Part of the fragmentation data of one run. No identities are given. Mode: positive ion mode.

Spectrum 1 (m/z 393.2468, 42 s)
#MZ, RA
73.0274, 9999
168.0336, 6158
214.8943, 8165

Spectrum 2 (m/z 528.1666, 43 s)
#MZ, RA
89.0566, 2536
105.1081, 2300
112.8959, 3188
125.0185, 1445
139.0739, 2590
162.0479, 1317
165.0885, 568
218.1114, 1716
221.1137, 1383
280.9501, 3235
397.2065, 1286
473.9149, 2124
528.1589, 9999

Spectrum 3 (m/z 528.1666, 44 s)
#MZ, RA
177.1013, 700
178.0203, 846
185.9564, 601
237.1060, 1047
244.9489, 687
347.9850, 346
349.0968, 268
362.9675, 1116
364.1745, 685
385.9574, 1528
394.9770, 526
416.2598, 570
499.2753, 490
511.3762, 626
528.1628, 9999

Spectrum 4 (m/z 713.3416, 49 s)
#MZ, RA
115.0536, 2418
192.0892, 1825
270.0644, 1448
562.0807, 911
593.9660, 643
654.1532, 684
690.7397, 437
701.4948, 768
713.3341, 9999

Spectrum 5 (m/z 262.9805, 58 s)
#MZ, RA
104.9907, 9999
176.9491, 2091
184.9920, 2693
200.9715, 1795
219.1390, 416
245.0860, 1612

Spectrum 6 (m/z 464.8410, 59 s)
#MZ, RA
82.0259, 3444
100.1110, 5102
115.0834, 1847
182.1553, 3518
209.1635, 2480
210.1504, 5829
211.1467, 1354
227.1754, 2356
228.1575, 1329
279.1903, 3003
292.6942, 2729
329.2405, 1549
342.2407, 2281
382.9271, 2055
400.8028, 2617
401.2990, 9999
402.3035, 2442
455.8209, 1301

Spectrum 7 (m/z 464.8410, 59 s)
#MZ, RA
83.0847, 1864
245.1289, 3084
279.1060, 1106
343.3092, 2400
381.2391, 589
382.9179, 1553
401.3060, 5834
404.9293, 2993
406.2809, 2022
455.3286, 5617
455.8356, 7686
464.8386, 9999

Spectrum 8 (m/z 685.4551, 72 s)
#MZ, RA
251.1254, 1771
313.2152, 9999
395.2195, 2442
507.1706, 931
541.1520, 2519
673.3527, 1722
678.3011, 1149

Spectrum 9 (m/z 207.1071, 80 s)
#MZ, RA
94.0643, 1248
134.0613, 1031
138.0530, 393
162.0557, 9999
180.0653, 682

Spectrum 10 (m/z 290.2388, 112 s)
#MZ, RA
85.0285, 9999
98.9726, 377
127.1114, 1080
229.1443, 4431

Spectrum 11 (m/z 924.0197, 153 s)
#MZ, RA
81.0325, 1153
294.9513, 992
429.7821, 516
461.7469, 209
475.1595, 1197
735.0493, 659
788.9599, 246
804.5533, 305
924.0136, 9999

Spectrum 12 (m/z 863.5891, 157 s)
#MZ, RA
213.0541, 568
285.2199, 507
434.2457, 246
451.2081, 1108
451.2744, 9999
452.2786, 644
831.2573, 238
863.5814, 2333

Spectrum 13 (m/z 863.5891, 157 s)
#MZ, RA
126.0630, 1401
197.0799, 411
243.1254, 464
416.3217, 901
451.2752, 9999
452.2778, 1835
863.5822, 6259

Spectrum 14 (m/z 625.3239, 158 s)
#MZ, RA
83.0475, 1324
101.0588, 1337
123.0792, 1412
157.0848, 3632
207.0677, 2407
225.2192, 3786
234.9832, 3715
329.1558, 510
345.1595, 1433
353.1513, 5888
429.1122, 3608
511.2146, 2783
529.7103, 2346
625.3251, 9999

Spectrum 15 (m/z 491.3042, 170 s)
#MZ, RA
73.0644, 1453
123.0403, 9111
123.1120, 9999
145.1074, 708
174.0973, 1580
179.1425, 2294
199.1499, 3060
216.1236, 4604
237.0524, 1575
264.1930, 4440
267.1772, 5831
279.0838, 1258
301.1841, 1927
341.1286, 1822
375.2099, 4428

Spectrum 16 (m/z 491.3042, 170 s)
#MZ, RA
73.0659, 2140
121.0620, 4141
123.0405, 2703
153.0885, 7847
175.1093, 3832
179.1051, 1415
184.0746, 9999
193.0817, 1650
251.1451, 1608
255.1236, 3638
345.8365, 1069
392.2592, 1304
405.3143, 775
433.0877, 1419
453.2284, 3485
491.3041, 2963

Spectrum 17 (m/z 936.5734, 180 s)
#MZ, RA
145.0680, 2053
221.9504, 167
235.1352, 439
265.1602, 386
310.1962, 1609
355.2029, 909
481.1787, 1202
503.3895, 698
511.2700, 617
577.3327, 241
815.4702, 540
817.3600, 627
849.4359, 925
936.5671, 9999

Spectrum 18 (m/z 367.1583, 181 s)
#MZ, RA
110.0566, 2291
119.0849, 2101
133.0626, 2594
137.0555, 6144
217.1212, 2857
231.1007, 6254
235.1337, 1850
236.2030, 2127
282.0477, 3695
284.9480, 7754
285.0923, 9999
306.9093, 2818
332.2337, 6613

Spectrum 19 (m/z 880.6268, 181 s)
#MZ, RA
86.1045, 1576
111.0802, 2922
133.0843, 1344
678.3917, 950
691.3027, 723
768.9897, 736
880.6172, 9999

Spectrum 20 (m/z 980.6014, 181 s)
#MZ, RA
73.0629, 1681
89.0614, 595
193.0492, 518
225.1231, 473
265.1629, 1769
271.1852, 1046
357.2041, 507
373.2099, 1046
397.2350, 487
399.1510, 701
441.2653, 785
458.1896, 1714
668.3496, 2241
787.4622, 555
882.4823, 1312
963.2336, 1054
963.5643, 1660
980.5892, 9999

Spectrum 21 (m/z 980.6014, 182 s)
#MZ, RA
89.0598, 1158
101.0558, 2561
278.1814, 1201
469.1219, 1273
882.4718, 275
921.2550, 418
923.2140, 857
980.5967, 9999

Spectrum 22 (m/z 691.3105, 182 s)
#MZ, RA
69.0336, 1064
90.0639, 1134
197.0772, 1865
222.1438, 977
346.2122, 500
357.1473, 6699
627.4080, 1234
655.4149, 1194
691.3032, 9999

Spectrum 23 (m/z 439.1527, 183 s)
#MZ, RA
80.0493, 821
89.0574, 1112
134.0877, 2680
181.1204, 976
203.1046, 484
213.1823, 866
235.1132, 1594
283.1741, 626
357.1439, 9999
363.2083, 678
387.1899, 599
388.1968, 387
391.1709, 475
402.9811, 1248

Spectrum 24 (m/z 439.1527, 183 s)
#MZ, RA
71.0853, 1074
83.0482, 1163
85.0645, 1316
89.0580, 5239
133.0850, 3361
161.1137, 1088
173.0944, 1505
207.1415, 956
239.1452, 1032
267.1920, 1774
283.1742, 6284
307.1664, 1681
333.1235, 1618
357.1461, 4965
379.2046, 1615
380.2511, 1476
423.3308, 9999
439.1542, 1780

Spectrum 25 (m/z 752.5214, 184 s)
#MZ, RA
133.0840, 541
303.2358, 817
357.1377, 520
399.1733, 1825
423.1683, 707
486.3245, 787
513.2939, 1608
589.8488, 691
722.8849, 469
735.4938, 1150
736.4904, 333
747.5710, 693
752.5182, 9999

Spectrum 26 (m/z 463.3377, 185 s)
#MZ, RA
90.0646, 3359
123.1167, 1052
133.0843, 847
163.0728, 3003
239.1481, 1927
307.2630, 1651
321.2488, 734
324.2598, 1756
364.2823, 1072
364.3149, 1708
380.9495, 1335
405.2215, 685
463.3331, 9999

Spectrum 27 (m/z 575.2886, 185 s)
#MZ, RA
73.0645, 738
91.0552, 216
97.0666, 370
133.0858, 676
177.1026, 705
181.0851, 472
241.1557, 893
310.2180, 275
355.2324, 321
418.2605, 1354
447.2431, 295
493.2121, 420
494.2763, 624
511.4102, 559
558.3794, 1100
559.3861, 1621
559.4712, 220
575.2842, 9999

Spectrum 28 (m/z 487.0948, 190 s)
#MZ, RA
73.0660, 2429
89.0579, 1191
105.0331, 1463
165.0872, 3327
229.0777, 906
273.2205, 1985
355.2740, 1433
359.1983, 1503
406.3302, 499
469.3789, 599
471.3261, 846
487.0907, 9999

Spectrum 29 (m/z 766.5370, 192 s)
#MZ, RA
309.8024, 1114
377.2668, 2047
384.2723, 399
395.3211, 628
442.2800, 973
564.3016, 1667
694.0828, 360
749.5084, 1101
750.7086, 630
766.5264, 9999

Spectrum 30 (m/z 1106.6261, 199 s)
#MZ, RA
184.0712, 2402
281.1743, 2517
457.2299, 1031
497.2747, 1494
533.2770, 707
565.3139, 4177
565.8582, 883
590.3123, 1443
609.3226, 1418
777.3892, 950
778.3895, 5190
849.4641, 6611
1053.3677, 923
1089.5851, 9999
1089.8463, 766
1090.5702, 669
1090.8573, 1018
1106.6129, 3564

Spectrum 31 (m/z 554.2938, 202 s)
#MZ, RA
91.0534, 1655
97.0799, 912
140.0668, 424
157.0970, 631
181.0870, 525
261.1813, 683
288.9949, 1006
301.1413, 491
354.2828, 573
413.2654, 9999
414.2713, 407
554.2878, 1302

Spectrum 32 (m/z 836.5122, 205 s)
#MZ, RA
104.1047, 1786
105.1080, 1468
133.0856, 2104
149.0603, 4538
184.0732, 6694
184.1127, 551
224.1326, 1052
452.1643, 672
457.3462, 955
651.5237, 1055
651.5710, 1230
662.1094, 372
671.2969, 820
777.3984, 825
804.3851, 577
818.4738, 1572
836.5043, 9999

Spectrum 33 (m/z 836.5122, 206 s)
#MZ, RA
125.0009, 930
131.0708, 2527
184.0743, 2282
381.2952, 774
590.3378, 970
651.5374, 845
716.9883, 842
755.1677, 1712
777.1626, 1310
787.3942, 723
796.4564, 1378
818.4195, 2303
818.4917, 1277
836.5040, 9999

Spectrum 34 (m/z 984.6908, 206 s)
#MZ, RA
508.3370, 857
520.3375, 1254
522.2576, 1025
522.2889, 659
648.3837, 1198
769.4504, 963
797.3996, 515
895.5211, 478
984.6850, 9999

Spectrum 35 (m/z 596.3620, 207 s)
#MZ, RA
89.0585, 3642
91.0539, 1180
99.1197, 1280
184.0734, 9999
227.0669, 673
266.9983, 544
281.0495, 2416
355.0659, 1044
373.9206, 646
415.0374, 631
423.3041, 291
514.2826, 2134
578.3345, 1199
596.3590, 9872

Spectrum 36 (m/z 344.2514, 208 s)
#MZ, RA
71.0836, 1111
73.0272, 3198
85.1003, 1128
93.0292, 690
105.0005, 2060
133.0837, 681
149.0971, 823
262.9874, 638
284.2985, 646
344.2564, 9999

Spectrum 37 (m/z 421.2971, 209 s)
#MZ, RA
89.0601, 2663
98.9869, 719
104.9838, 648
123.1143, 473
169.0265, 674
204.0747, 510
206.1494, 1131
339.1509, 323
341.2607, 1362
363.2411, 513
403.2803, 9999
403.3342, 355
404.2828, 1158
421.3023, 1832

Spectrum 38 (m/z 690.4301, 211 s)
#MZ, RA
184.0717, 3622
507.3593, 2363
511.4225, 2572
543.2872, 4776
549.3800, 2102
631.3553, 2504
647.3184, 3396
653.0807, 9999
673.4948, 1696

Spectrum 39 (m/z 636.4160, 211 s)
#MZ, RA
86.0940, 559
104.1066, 870
184.0736, 4648
185.0761, 207
201.1043, 147
222.0679, 392
248.1617, 371
412.1780, 160
461.6828, 468
468.3714, 141
495.3266, 347
496.3404, 583
518.3106, 231
555.3505, 1615
565.0747, 196
583.1022, 151
636.4208, 9999

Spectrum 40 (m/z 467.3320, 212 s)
#MZ, RA
77.9662, 3776
89.0581, 9999
93.0679, 2408
104.1056, 2549
126.0643, 4641
133.0862, 7177
143.0822, 1954
156.0145, 2113
207.0321, 2457
224.0583, 2491
225.0577, 1846
270.0026, 3318
272.0300, 1730
283.0515, 5580
285.0565, 2076
305.1330, 1936
343.0102, 2394
451.3628, 4626

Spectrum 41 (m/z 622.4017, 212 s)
#MZ, RA
73.0294, 548
78.9746, 391
161.1278, 602
184.0730, 9999
227.0819, 414
249.1702, 1920
264.1423, 271
265.0079, 295
325.1546, 323
341.3012, 270
375.2542, 628
407.8486, 348
425.2815, 277
437.3229, 286
441.2135, 647
510.2546, 297
525.8925, 478
622.4030, 2474

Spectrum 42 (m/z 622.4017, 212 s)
#MZ, RA
85.0265, 1470
86.0948, 3998
97.0659, 2296
121.0998, 1141
172.1151, 1835
184.0731, 9999
185.0760, 1835
268.1190, 1572
301.1290, 2508
333.1895, 2230
333.2284, 1202
345.2330, 3207
389.2712, 1159
425.2879, 4894
443.2499, 2599
534.4078, 1270
538.3142, 1341
563.1435, 1287

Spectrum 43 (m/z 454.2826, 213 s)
#MZ, RA
60.0566, 2141
81.0172, 1677
123.0628, 1761
131.0687, 4521
165.1122, 2119
166.1312, 2446
178.1217, 2071
216.0621, 1484
221.1756, 1088
250.1760, 1933
266.1735, 4013
271.3202, 3318
292.1896, 2256
313.2719, 9999
314.2727, 2362
419.3505, 1045
436.2828, 1365
437.3465, 1817

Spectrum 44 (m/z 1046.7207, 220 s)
#MZ, RA
104.1072, 1488
459.2487, 149
518.3220, 1611
519.3290, 289
544.3367, 157
544.4202, 119
551.3810, 1965
632.5064, 114
1013.6436, 187
1046.7148, 9999

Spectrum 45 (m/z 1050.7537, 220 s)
#MZ, RA
104.1053, 1926
184.0776, 253
518.3232, 978
519.3263, 820
522.3534, 1795
523.3652, 2023
529.3983, 2885
544.3341, 238
625.4490, 157
990.6819, 1870
1050.7461, 9999

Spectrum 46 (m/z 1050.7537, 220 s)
#MZ, RA
86.0943, 286
104.1063, 1218
184.0701, 445
263.1388, 181
507.2727, 268
519.3171, 569
522.3527, 431
544.3326, 380
552.3769, 271
670.3170, 338
1032.6796, 243
1050.7471, 9999

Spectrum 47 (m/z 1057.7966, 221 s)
#MZ, RA
184.0749, 799
486.2709, 581
512.3896, 810
528.3916, 305
529.3956, 5571
545.3344, 1808
552.3884, 1077
632.5021, 264
1052.5543, 611
1057.7909, 9999

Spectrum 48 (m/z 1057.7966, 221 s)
#MZ, RA
99.0791, 1483
184.0666, 435
529.4066, 661
551.3752, 144
683.2474, 318
1038.5620, 716
1057.7908, 9999

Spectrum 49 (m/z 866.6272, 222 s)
#MZ, RA
71.0828, 1366
434.3772, 881
495.8106, 327
518.3340, 554
551.3764, 695
593.3688, 994
785.5405, 589
866.6182, 9999

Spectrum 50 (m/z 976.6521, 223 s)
#MZ, RA
104.1060, 2267
184.0763, 977
346.3305, 2488
347.3375, 2291
469.3452, 1918
470.3448, 7792
487.3542, 7856
488.3572, 7275
489.3566, 6332
490.3590, 3291
496.3377, 2470
518.3170, 829
522.3572, 6474
523.3627, 9999

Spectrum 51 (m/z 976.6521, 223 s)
#MZ, RA
346.3384, 579
427.3061, 569
470.3443, 498
471.3506, 1081
486.3463, 1091
487.3531, 3174
488.3546, 7216
489.3579, 9999
490.3613, 2656
491.3589, 588
497.3451, 391
509.3269, 515
510.3347, 617
522.3572, 2558
523.3612, 3764
523.9359, 550
524.3569, 312
716.4295, 465

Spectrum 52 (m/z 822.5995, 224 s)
#MZ, RA
156.0640, 1811
203.1273, 2082
254.0350, 1083
335.2997, 2583
415.8044, 942
602.4059, 763
822.5966, 9999

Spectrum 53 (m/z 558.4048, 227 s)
#MZ, RA
71.0851, 4624
95.0484, 1000
149.0583, 1692
341.1929, 809
387.1800, 768
404.2152, 2854
558.4028, 9999

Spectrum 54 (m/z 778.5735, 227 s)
#MZ, RA
199.2017, 2483
207.9818, 781
488.3566, 380
656.9058, 791
778.5676, 9999

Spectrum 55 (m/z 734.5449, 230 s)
#MZ, RA
85.1003, 923
89.0578, 986
184.0725, 1224
294.2424, 1205
531.3199, 631
675.3654, 558
734.5399, 9999

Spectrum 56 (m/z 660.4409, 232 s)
#MZ, RA
85.1095, 1727
149.0567, 8232
184.0705, 9999
225.1483, 4588
235.2010, 2917
263.3040, 2344
279.1680, 2577
369.2229, 3814
463.2996, 1670
643.4545, 6292

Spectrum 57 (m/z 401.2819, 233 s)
#MZ, RA
89.0586, 1028
97.0634, 1979
191.1064, 273
283.2614, 282
343.1911, 931
401.2864, 9999

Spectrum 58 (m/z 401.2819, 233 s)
#MZ, RA
159.1162, 629
173.0931, 841
267.2709, 501
283.2639, 1329
401.2812, 9999

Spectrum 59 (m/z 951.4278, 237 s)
#MZ, RA
237.1106, 1893
449.2017, 3112
492.3034, 357
530.3732, 1857
532.3707, 1039
790.0782, 3069
878.5843, 1133
951.4219, 9999

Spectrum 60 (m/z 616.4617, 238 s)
#MZ, RA
85.1005, 1110
89.0613, 5600
115.0722, 1814
133.0848, 5854
149.0597, 9999
218.1115, 2549
257.2458, 1299
281.0486, 1472
286.1895, 3098
298.3510, 2595
335.2555, 2617
343.0202, 1889
358.0647, 1217
457.2039, 1180
459.2747, 4401
472.2900, 3059
531.3111, 3798
559.1326, 1272

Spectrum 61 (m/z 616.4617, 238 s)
#MZ, RA
85.0976, 945
117.0923, 1105
171.1720, 1318
205.1937, 483
415.2594, 533
439.3315, 639
452.2038, 1182
485.3631, 1639
498.1517, 1410
531.3115, 1846
544.2700, 1213
565.0709, 973
565.1129, 266
598.4682, 319
599.4373, 3383
600.4229, 538
616.4526, 9999

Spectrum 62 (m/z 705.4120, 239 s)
#MZ, RA
104.9893, 1839
184.0728, 7128
185.0060, 611
185.0791, 1575
225.0682, 2268
236.2081, 923
250.1801, 1449
323.1929, 9999
324.2023, 944
333.2209, 1053
347.1913, 2800
348.1958, 2510
388.2643, 2876
405.1946, 1235
411.2332, 3823
531.3041, 2749
553.3293, 842
623.4070, 1317

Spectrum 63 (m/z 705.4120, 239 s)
#MZ, RA
174.0853, 3501
184.0751, 2710
220.0999, 1680
322.9400, 1062
323.1939, 897
339.1786, 3828
347.1909, 1041
370.4435, 1153
477.2303, 2387
533.3815, 890
624.4027, 415
635.5365, 1935
639.3658, 1422
705.4108, 9999

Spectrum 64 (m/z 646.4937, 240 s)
#MZ, RA
85.1027, 478
87.0417, 508
91.0542, 1200
105.1101, 754
199.0974, 656
323.2097, 377
335.2605, 309
337.1276, 399
341.7747, 309
346.2371, 407
347.1923, 766
358.3359, 602
363.7899, 297
369.1883, 431
455.3416, 522
482.1280, 829
606.9018, 485
646.4879, 9999

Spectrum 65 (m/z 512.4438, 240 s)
#MZ, RA
118.9852, 4105
198.0567, 4867
215.1235, 3148
293.1713, 3215
327.2007, 9999
348.1954, 5055
451.2172, 7897
452.2125, 8265
477.3749, 7529
509.3010, 4332

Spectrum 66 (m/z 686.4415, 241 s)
#MZ, RA
133.0666, 675
135.1018, 649
184.0726, 9999
283.2629, 1625
303.9673, 1467
523.2369, 551
594.4455, 427
611.3306, 1132
627.3304, 517
627.3644, 754

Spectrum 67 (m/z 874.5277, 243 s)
#MZ, RA
184.0747, 1030
310.2853, 590
491.3777, 1064
575.8002, 732
625.4284, 1333
691.4495, 1222
815.4459, 2544
816.5311, 820
839.5059, 430
874.5209, 9999

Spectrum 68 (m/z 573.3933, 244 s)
#MZ, RA
72.0880, 1081
86.0946, 3769
90.0617, 508
133.0849, 1095
156.9483, 800
218.0021, 1069
221.1901, 1537
277.1750, 2597
282.0552, 553
291.1552, 1089
323.1406, 1550
323.1935, 9999
324.2004, 795
405.2451, 1417
427.3038, 1953
457.2670, 765
491.0497, 616
573.4006, 1833

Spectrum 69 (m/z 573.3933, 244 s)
#MZ, RA
71.0832, 1468
86.1029, 8223
133.0843, 3238
242.9911, 841
255.1174, 1352
257.2504, 1707
273.1749, 2824
284.1807, 2691
292.1346, 2782
322.2685, 1797
323.1951, 9999
324.2043, 648
411.3135, 2589
431.1165, 975
491.3213, 1824
556.4094, 1669

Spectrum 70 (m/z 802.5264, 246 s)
#MZ, RA
71.0856, 880
111.1134, 2759
144.0983, 1655
184.0735, 9999
373.2073, 3249
379.2108, 1257
523.7944, 1828
531.1995, 639
657.1794, 1197
660.1898, 698
661.4459, 1037
677.4715, 1001
802.5195, 3554

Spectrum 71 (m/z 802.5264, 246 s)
#MZ, RA
184.0765, 1850
277.9204, 1828
403.2462, 1551
451.3461, 1073
562.3788, 781
717.4020, 484
718.0237, 693
777.3989, 490
802.5210, 9999

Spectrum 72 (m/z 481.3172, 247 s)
#MZ, RA
84.0880, 2502
99.1144, 1057
260.1588, 1135
283.1762, 1340
285.2792, 910
341.3052, 8144
464.3082, 665
465.3818, 502
481.3132, 9999

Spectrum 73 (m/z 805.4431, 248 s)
#MZ, RA
133.0822, 893
184.0706, 754
373.1446, 1037
373.2101, 9999
373.8064, 533
477.2138, 984
535.5663, 691
723.4250, 3261
738.5217, 816
746.3978, 615

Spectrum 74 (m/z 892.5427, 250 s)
#MZ, RA
81.0316, 1201
541.3557, 2505
548.3660, 482
563.8098, 2917
791.4575, 1062
874.4343, 1019
892.5334, 9999

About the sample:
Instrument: 6560 Q-TOF LC/MS
Preparation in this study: Lipid extraction of zebrafish liver; LC-MS/MS on an Agilent 6560 ion mobility Q-TOF, MS2 acquisition of pooled QC samples.
Study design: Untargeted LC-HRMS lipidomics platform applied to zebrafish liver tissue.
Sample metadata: run type: pooled QC
Project: Lipidomics of zebrafish liver tissues
Keywords: lipidomics
